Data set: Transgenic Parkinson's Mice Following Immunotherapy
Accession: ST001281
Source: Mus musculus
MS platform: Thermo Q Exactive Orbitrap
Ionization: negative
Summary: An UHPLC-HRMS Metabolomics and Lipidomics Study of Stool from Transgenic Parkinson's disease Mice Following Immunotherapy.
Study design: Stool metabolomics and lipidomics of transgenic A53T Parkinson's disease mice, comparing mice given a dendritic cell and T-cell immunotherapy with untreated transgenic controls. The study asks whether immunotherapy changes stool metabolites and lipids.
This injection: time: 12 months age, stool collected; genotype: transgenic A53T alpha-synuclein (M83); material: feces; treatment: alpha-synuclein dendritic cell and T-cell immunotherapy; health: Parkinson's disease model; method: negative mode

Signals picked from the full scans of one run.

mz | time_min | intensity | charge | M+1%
274.960 | 0.57 | 4.4e4 | - | -
317.951 | 0.57 | 3.6e4 | - | -
246.965 | 0.57 | 2.9e4 | - | -
586.903 | 0.57 | 2.7e4 | - | -
315.955 | 0.57 | 2.5e4 | - | -
405.895 | 0.57 | 2.4e4 | - | -
348.858 | 0.57 | 2.0e4 | - | -
990.805 | 0.57 | 2.0e4 | - | -
541.869 | 0.57 | 6.7e4 | - | -
816.797 | 0.57 | 6.7e4 | - | -
315.877 | 0.57 | 5.7e4 | - | -
297.153 | 0.57 | 5.4e4 | - | -
505.896 | 0.57 | 3.7e4 | - | -
951.771 | 0.57 | 3.6e4 | - | -
628.874 | 0.57 | 3.1e4 | - | -
546.909 | 0.57 | 3.0e4 | - | -
1088.746 | 0.57 | 2.8e4 | - | -
417.228 | 0.57 | 2.1e4 | - | -
679.821 | 0.57 | 1.9e4 | - | -
594.837 | 0.57 | 1.9e4 | - | -
267.197 | 0.57 | 1.7e4 | - | -
594.135 | 0.57 | 1.6e4 | - | -
369.921 | 0.57 | 1.6e4 | - | -
614.898 | 0.58 | 4.4e4 | - | -
625.846 | 0.58 | 4.1e4 | - | -
299.905 | 0.58 | 3.2e4 | - | -
1188.750 | 0.58 | 1.9e4 | - | -
587.920 | 0.58 | 1.8e4 | - | -
1094.763 | 0.58 | 1.7e4 | - | -
481.294 | 0.58 | 1.6e4 | - | -
391.275 | 0.59 | 5.7e4 | - | -
270.207 | 0.59 | 5.6e4 | - | -
466.836 | 0.59 | 4.0e4 | - | -
641.214 | 0.59 | 3.9e4 | - | -
958.790 | 0.59 | 3.4e4 | - | -
287.850 | 0.59 | 3.4e4 | - | -
371.901 | 0.59 | 3.3e4 | - | -
422.932 | 0.59 | 2.8e4 | - | -
633.822 | 0.59 | 2.5e4 | - | -
409.897 | 0.59 | 2.5e4 | - | -
942.118 | 0.59 | 2.4e4 | - | -
725.890 | 0.59 | 2.2e4 | - | -
828.765 | 0.59 | 1.8e4 | - | -
820.789 | 0.59 | 1.6e4 | - | -
815.797 | 0.59 | 5.7e4 | - | -
779.825 | 0.59 | 4.9e4 | - | -
385.952 | 0.59 | 4.9e4 | - | -
670.167 | 0.59 | 4.7e4 | 1 | 38
356.999 | 0.59 | 3.7e4 | - | -
343.906 | 0.59 | 3.4e4 | - | -
567.831 | 0.59 | 3.3e4 | - | -
511.899 | 0.59 | 2.9e4 | - | -
803.790 | 0.59 | 2.7e4 | - | -
373.929 | 0.59 | 2.6e4 | - | -
457.257 | 0.59 | 2.5e4 | - | -
615.856 | 0.59 | 2.4e4 | - | -
359.877 | 0.59 | 2.3e4 | - | -
730.812 | 0.59 | 2.2e4 | - | -
806.142 | 0.59 | 2.1e4 | - | -
617.850 | 0.59 | 2.1e4 | - | -
437.893 | 0.59 | 2.0e4 | - | -
847.813 | 0.59 | 1.9e4 | - | -
331.882 | 0.59 | 1.7e4 | - | -
271.832 | 0.60 | 4.7e4 | - | -
641.852 | 0.60 | 4.2e4 | - | -
257.857 | 0.60 | 3.9e4 | - | -
255.861 | 0.60 | 3.9e4 | - | -
286.958 | 0.60 | 3.9e4 | - | -
297.908 | 0.60 | 3.8e4 | - | -
451.945 | 0.60 | 3.5e4 | - | -
335.835 | 0.60 | 3.1e4 | - | -
505.880 | 0.60 | 3.0e4 | - | -
279.818 | 0.60 | 2.9e4 | - | -
813.802 | 0.60 | 2.9e4 | - | -
293.884 | 0.60 | 2.8e4 | - | -
701.810 | 0.60 | 2.6e4 | - | -
502.964 | 0.60 | 2.5e4 | - | -
343.950 | 0.60 | 2.1e4 | - | -
307.937 | 0.60 | 2.0e4 | - | -
259.854 | 0.60 | 1.7e4 | - | -
413.851 | 0.61 | 4.4e4 | - | -
592.150 | 0.61 | 3.7e4 | - | -
285.207 | 0.61 | 2.6e4 | - | -
469.852 | 0.61 | 2.4e4 | - | -
761.820 | 0.61 | 1.7e4 | - | -
465.841 | 0.61 | 1.6e4 | - | -
509.312 | 0.61 | 2.4e4 | - | -
328.875 | 0.61 | 2.2e4 | - | -
581.332 | 0.61 | 1.7e4 | - | -
279.233 | 0.62 | 5.3e4 | - | -
311.898 | 0.62 | 5.0e4 | - | -
520.799 | 0.62 | 3.6e4 | - | -
239.165 | 0.62 | 2.9e4 | - | -
222.962 | 0.62 | 2.7e4 | - | -
232.885 | 0.62 | 2.3e4 | - | -
323.869 | 0.63 | 6.8e4 | - | -
233.882 | 0.63 | 6.0e4 | - | -
333.838 | 0.63 | 4.8e4 | - | -
323.223 | 0.63 | 4.2e4 | - | -
490.354 | 0.63 | 3.8e4 | - | -
293.212 | 0.63 | 3.2e4 | - | -
518.802 | 0.63 | 2.4e4 | - | -
522.797 | 0.63 | 2.1e4 | - | -
504.266 | 0.63 | 1.8e4 | - | -
378.893 | 0.63 | 1.7e4 | - | -
589.826 | 0.63 | 1.4e4 | - | -
580.327 | 0.63 | 3.7e4 | - | -
241.964 | 0.63 | 1.9e4 | - | -
719.859 | 0.63 | 1.7e4 | - | -
382.828 | 0.63 | 1.7e4 | - | -
719.347 | 0.64 | 3.3e4 | - | -
248.939 | 0.64 | 3.0e4 | - | -
431.929 | 0.64 | 2.7e4 | - | -
248.985 | 0.64 | 2.4e4 | - | -
226.990 | 0.64 | 2.0e4 | - | -
432.926 | 0.64 | 1.7e4 | - | -
321.174 | 0.64 | 5.7e4 | - | -
250.847 | 0.64 | 5.4e4 | - | -
503.263 | 0.64 | 5.0e4 | - | -
330.861 | 0.64 | 4.4e4 | - | -
781.562 | 0.64 | 4.1e4 | - | -
400.883 | 0.64 | 3.8e4 | - | -
539.356 | 0.64 | 3.7e4 | - | -
243.196 | 0.64 | 3.4e4 | - | -
455.241 | 0.64 | 3.2e4 | - | -
520.857 | 0.64 | 2.1e4 | - | -
407.899 | 0.65 | 3.9e4 | - | -
578.869 | 0.65 | 2.9e4 | - | -
339.911 | 0.65 | 2.7e4 | - | -
514.933 | 0.65 | 2.2e4 | - | -
207.931 | 0.65 | 1.5e4 | - | -
602.180 | 0.65 | 1.4e4 | - | -
808.158 | 0.66 | 4.8e4 | 1 | 52
391.370 | 0.66 | 4.8e4 | - | -
248.921 | 0.66 | 4.5e4 | - | -
248.993 | 0.66 | 2.3e4 | - | -
575.241 | 0.66 | 2.1e4 | - | -
269.212 | 0.66 | 2.0e4 | - | -
245.853 | 0.66 | 1.6e4 | - | -
279.163 | 0.66 | 1.5e4 | - | -
391.201 | 0.66 | 6.5e4 | - | -
249.000 | 0.66 | 6.1e4 | - | -
248.917 | 0.66 | 5.4e4 | - | -
391.220 | 0.66 | 3.5e4 | - | -
391.334 | 0.66 | 3.0e4 | - | -
522.246 | 0.66 | 2.5e4 | - | -
252.844 | 0.66 | 2.4e4 | - | -
949.137 | 0.66 | 2.3e4 | - | -
277.144 | 0.66 | 1.5e4 | - | -
348.859 | 0.66 | 1.5e4 | - | -
1201.116 | 0.66 | 1.5e4 | - | -
947.141 | 0.67 | 5.1e4 | - | -
504.936 | 0.67 | 4.5e4 | - | -
944.132 | 0.67 | 4.2e4 | - | -
644.233 | 0.67 | 3.7e4 | - | -
620.903 | 0.67 | 3.5e4 | - | -
391.378 | 0.67 | 2.4e4 | - | -
528.262 | 0.67 | 2.1e4 | - | -
449.946 | 0.67 | 1.9e4 | - | -
523.918 | 0.67 | 1.8e4 | - | -
249.007 | 0.67 | 1.8e4 | - | -
488.905 | 0.67 | 1.6e4 | - | -
226.911 | 0.67 | 4.4e4 | - | -
520.877 | 0.67 | 4.4e4 | - | -
596.163 | 0.67 | 3.7e4 | - | -
549.242 | 0.67 | 3.5e4 | - | -
627.185 | 0.67 | 2.9e4 | - | -
588.200 | 0.67 | 2.5e4 | - | -
391.179 | 0.67 | 2.0e4 | - | -
391.386 | 0.67 | 2.0e4 | - | -
930.171 | 0.67 | 2.0e4 | - | -
247.850 | 0.67 | 1.9e4 | - | -
297.849 | 0.67 | 1.6e4 | - | -
568.901 | 0.67 | 1.4e4 | - | -
516.149 | 0.68 | 5.2e4 | 1 | 32
673.187 | 0.68 | 5.1e4 | - | -
231.931 | 0.68 | 4.9e4 | - | -
490.203 | 0.68 | 4.2e4 | - | -
427.262 | 0.68 | 3.5e4 | - | -
249.876 | 0.68 | 2.5e4 | - | -
492.215 | 0.68 | 2.1e4 | - | -
259.900 | 0.68 | 2.1e4 | - | -
657.218 | 0.68 | 1.7e4 | - | -
527.260 | 0.69 | 5.7e4 | - | -
391.940 | 0.69 | 3.1e4 | - | -
741.174 | 0.69 | 2.3e4 | - | -
500.855 | 0.69 | 2.2e4 | - | -
299.919 | 0.69 | 2.0e4 | - | -
589.231 | 0.69 | 1.8e4 | - | -
251.201 | 0.69 | 1.8e4 | - | -
377.888 | 0.69 | 1.8e4 | - | -
923.151 | 0.69 | 1.6e4 | - | -
212.897 | 0.69 | 1.6e4 | - | -
703.878 | 0.69 | 1.5e4 | - | -
399.888 | 0.69 | 2.8e4 | - | -
346.891 | 0.69 | 2.7e4 | - | -
945.137 | 0.69 | 2.6e4 | - | -
520.962 | 0.69 | 2.4e4 | - | -
381.959 | 0.69 | 1.8e4 | - | -
522.797 | 0.69 | 1.7e4 | - | -
298.957 | 0.69 | 1.5e4 | - | -
491.210 | 0.70 | 6.5e4 | - | -
521.243 | 0.70 | 6.2e4 | - | -
536.207 | 0.70 | 6.1e4 | 1 | 36
929.168 | 0.70 | 6.0e4 | - | -
200.859 | 0.70 | 5.0e4 | - | -
506.281 | 0.70 | 4.4e4 | - | -
325.866 | 0.70 | 4.0e4 | - | -
952.134 | 0.70 | 3.8e4 | 1 | 45
1065.142 | 0.70 | 3.5e4 | - | -
793.193 | 0.70 | 3.5e4 | - | -
248.981 | 0.70 | 2.3e4 | - | -
242.906 | 0.70 | 2.3e4 | - | -
805.560 | 0.70 | 2.1e4 | - | -
539.216 | 0.70 | 2.1e4 | - | -
794.865 | 0.70 | 2.0e4 | - | -
270.869 | 0.70 | 1.7e4 | - | -
382.827 | 0.70 | 1.6e4 | - | -
355.891 | 0.71 | 5.5e4 | - | -
520.942 | 0.71 | 4.9e4 | - | -
236.909 | 0.71 | 3.2e4 | - | -
372.886 | 0.71 | 2.6e4 | - | -
663.235 | 0.71 | 2.3e4 | - | -
560.883 | 0.71 | 2.2e4 | - | -
204.964 | 0.71 | 2.2e4 | - | -
255.965 | 0.71 | 2.1e4 | - | -
948.143 | 0.71 | 1.9e4 | - | -
295.951 | 0.71 | 1.9e4 | - | -
595.248 | 0.71 | 1.8e4 | - | -
640.911 | 0.71 | 1.8e4 | - | -
235.900 | 0.71 | 1.7e4 | - | -
696.858 | 0.71 | 1.5e4 | - | -
247.880 | 0.71 | 7.0e4 | - | -
740.171 | 0.71 | 5.0e4 | - | -
328.903 | 0.71 | 2.2e4 | - | -
444.891 | 0.71 | 1.6e4 | - | -
929.838 | 0.71 | 1.4e4 | - | -
505.373 | 0.72 | 4.4e4 | - | -
345.894 | 0.72 | 4.1e4 | - | -
327.921 | 0.72 | 2.9e4 | - | -
230.904 | 0.72 | 2.7e4 | - | -
416.873 | 0.72 | 2.3e4 | - | -
432.925 | 0.72 | 1.7e4 | - | -
315.956 | 0.72 | 1.7e4 | - | -
347.889 | 0.72 | 1.6e4 | - | -
600.853 | 0.72 | 6.5e4 | - | -
356.105 | 0.72 | 5.8e4 | - | -
607.846 | 0.72 | 4.1e4 | - | -
456.925 | 0.72 | 3.0e4 | - | -
735.845 | 0.72 | 1.9e4 | - | -
349.885 | 0.73 | 5.5e4 | - | -
595.818 | 0.73 | 3.0e4 | - | -
212.896 | 0.73 | 2.7e4 | - | -
990.805 | 0.73 | 2.0e4 | - | -
428.930 | 0.74 | 3.5e4 | - | -
445.876 | 0.74 | 2.8e4 | - | -
660.168 | 0.74 | 2.2e4 | - | -
391.235 | 0.75 | 3.5e4 | - | -
311.906 | 0.75 | 2.0e4 | - | -
254.899 | 0.75 | 1.8e4 | - | -
293.884 | 0.75 | 1.6e4 | - | -
338.904 | 0.75 | 1.6e4 | - | -
938.792 | 0.75 | 1.6e4 | - | -
440.890 | 0.76 | 1.6e4 | - | -
711.838 | 0.76 | 6.8e4 | - | -
212.919 | 0.76 | 6.6e4 | - | -
393.883 | 0.76 | 4.4e4 | - | -
257.857 | 0.76 | 2.2e4 | - | -
464.805 | 0.76 | 2.1e4 | - | -
363.869 | 0.77 | 6.4e4 | - | -
343.906 | 0.77 | 2.0e4 | - | -
725.890 | 0.77 | 1.9e4 | - | -
212.931 | 0.77 | 1.7e4 | - | -
407.862 | 0.77 | 1.6e4 | - | -
377.921 | 0.78 | 6.8e4 | - | -
553.865 | 0.78 | 4.9e4 | - | -
508.878 | 0.78 | 4.8e4 | - | -
297.908 | 0.78 | 3.1e4 | - | -
255.861 | 0.78 | 2.3e4 | - | -
339.791 | 0.78 | 1.9e4 | - | -
473.854 | 0.78 | 1.8e4 | - | -
215.914 | 0.78 | 1.8e4 | - | -
412.896 | 0.78 | 1.8e4 | - | -
409.897 | 0.78 | 1.6e4 | - | -
505.896 | 0.78 | 1.4e4 | - | -
354.843 | 0.78 | 6.3e4 | - | -
477.846 | 0.78 | 5.3e4 | - | -
241.181 | 0.78 | 2.0e4 | - | -
226.990 | 0.78 | 1.7e4 | - | -
399.830 | 0.79 | 6.6e4 | 1 | 19
287.850 | 0.79 | 1.9e4 | - | -
371.900 | 0.79 | 1.6e4 | - | -
387.240 | 0.79 | 1.4e4 | - | -
405.895 | 0.79 | 1.4e4 | - | -
505.880 | 0.80 | 2.6e4 | - | -
511.899 | 0.80 | 2.3e4 | - | -
248.997 | 0.80 | 2.0e4 | - | -
258.908 | 0.80 | 1.8e4 | - | -
395.838 | 0.80 | 1.4e4 | - | -
561.796 | 0.80 | 6.1e4 | 1 | 36
328.875 | 0.80 | 2.3e4 | - | -
249.004 | 0.80 | 2.1e4 | - | -
615.856 | 0.80 | 1.9e4 | - | -
554.867 | 0.80 | 1.6e4 | - | -
684.846 | 0.80 | 1.5e4 | - | -
312.836 | 0.81 | 5.4e4 | - | -
248.920 | 0.81 | 3.3e4 | - | -
596.766 | 0.81 | 2.8e4 | - | -
476.850 | 0.81 | 2.7e4 | - | -
606.794 | 0.81 | 2.4e4 | - | -
299.905 | 0.81 | 2.3e4 | - | -
274.829 | 0.81 | 1.8e4 | - | -
506.816 | 0.81 | 1.5e4 | - | -
577.790 | 0.81 | 1.4e4 | - | -
303.815 | 0.81 | 1.4e4 | - | -
386.237 | 0.82 | 5.3e4 | - | -
265.217 | 0.82 | 4.1e4 | - | -
451.945 | 0.82 | 2.9e4 | - | -
211.924 | 0.82 | 2.8e4 | - | -
293.212 | 0.82 | 2.0e4 | - | -
373.929 | 0.82 | 1.8e4 | - | -
478.845 | 0.82 | 1.6e4 | - | -
425.890 | 0.82 | 1.4e4 | - | -
448.811 | 0.84 | 5.1e4 | - | -
212.897 | 0.84 | 4.1e4 | - | -
271.832 | 0.84 | 3.8e4 | - | -
212.890 | 0.84 | 3.1e4 | - | -
432.859 | 0.84 | 3.0e4 | - | -
641.853 | 0.84 | 2.9e4 | - | -
212.932 | 0.84 | 2.6e4 | - | -
279.818 | 0.84 | 2.1e4 | - | -
398.834 | 0.84 | 2.0e4 | - | -
312.904 | 0.84 | 1.7e4 | - | -
590.918 | 0.85 | 2.6e4 | - | -
296.841 | 0.85 | 1.9e4 | - | -
633.822 | 0.85 | 1.7e4 | - | -
226.989 | 0.85 | 1.5e4 | - | -
533.800 | 0.86 | 2.0e4 | - | -
689.841 | 0.86 | 1.9e4 | - | -
573.868 | 0.86 | 1.5e4 | - | -
333.898 | 0.86 | 1.4e4 | - | -
249.003 | 0.86 | 2.5e4 | - | -
212.874 | 0.86 | 1.8e4 | - | -
385.018 | 0.86 | 1.4e4 | - | -
267.196 | 0.86 | 1.4e4 | - | -
212.869 | 0.87 | 1.5e4 | - | -
212.928 | 0.88 | 2.6e4 | - | -
248.981 | 0.88 | 1.6e4 | - | -
469.781 | 0.88 | 1.4e4 | - | -
444.312 | 0.89 | 2.5e4 | - | -
226.988 | 0.89 | 1.8e4 | - | -
212.882 | 0.90 | 4.0e4 | - | -
473.327 | 0.90 | 3.5e4 | - | -
578.141 | 0.90 | 5.5e4 | - | -
250.145 | 0.90 | 1.5e4 | - | -
248.919 | 0.92 | 3.8e4 | - | -
212.939 | 0.92 | 3.8e4 | - | -
299.250 | 0.92 | 3.4e4 | - | -
384.858 | 0.92 | 2.2e4 | - | -
536.859 | 0.92 | 5.1e4 | - | -
579.144 | 0.92 | 1.9e4 | - | -
365.231 | 0.92 | 1.7e4 | - | -
549.187 | 0.93 | 4.1e4 | - | -
510.153 | 0.93 | 3.6e4 | - | -
356.105 | 0.93 | 2.9e4 | - | -
715.119 | 0.93 | 2.4e4 | - | -
500.124 | 0.93 | 2.3e4 | - | -
854.738 | 0.93 | 2.1e4 | - | -
852.742 | 0.94 | 3.0e4 | - | -
396.160 | 0.95 | 2.2e4 | - | -
469.872 | 0.96 | 2.0e4 | - | -
248.927 | 0.96 | 1.6e4 | - | -
714.116 | 0.97 | 6.4e4 | - | -
850.091 | 0.97 | 4.9e4 | 1 | 35
397.169 | 0.97 | 2.6e4 | - | -
537.903 | 0.97 | 1.4e4 | - | -
815.797 | 0.98 | 4.1e4 | - | -
212.944 | 0.98 | 3.5e4 | - | -
385.013 | 0.98 | 2.0e4 | - | -
280.236 | 0.98 | 1.9e4 | - | -
430.300 | 0.98 | 1.4e4 | - | -
438.262 | 1.00 | 3.7e4 | - | -
410.328 | 1.00 | 2.6e4 | - | -
514.852 | 1.00 | 1.9e4 | - | -
248.939 | 1.00 | 1.9e4 | - | -
679.821 | 1.01 | 1.5e4 | - | -
285.243 | 1.01 | 2.6e4 | - | -
396.312 | 1.01 | 1.4e4 | - | -
625.846 | 1.02 | 3.3e4 | - | -
684.846 | 1.03 | 1.6e4 | - | -
356.105 | 1.03 | 4.3e4 | - | -
502.965 | 1.03 | 2.0e4 | - | -
1087.746 | 1.03 | 1.4e4 | - | -
248.921 | 1.05 | 3.3e4 | - | -
248.994 | 1.05 | 2.3e4 | - | -
813.804 | 1.06 | 2.2e4 | - | -
514.852 | 1.06 | 1.9e4 | - | -
375.290 | 1.06 | 1.8e4 | - | -
386.822 | 1.06 | 1.7e4 | - | -
669.817 | 1.07 | 3.6e4 | - | -
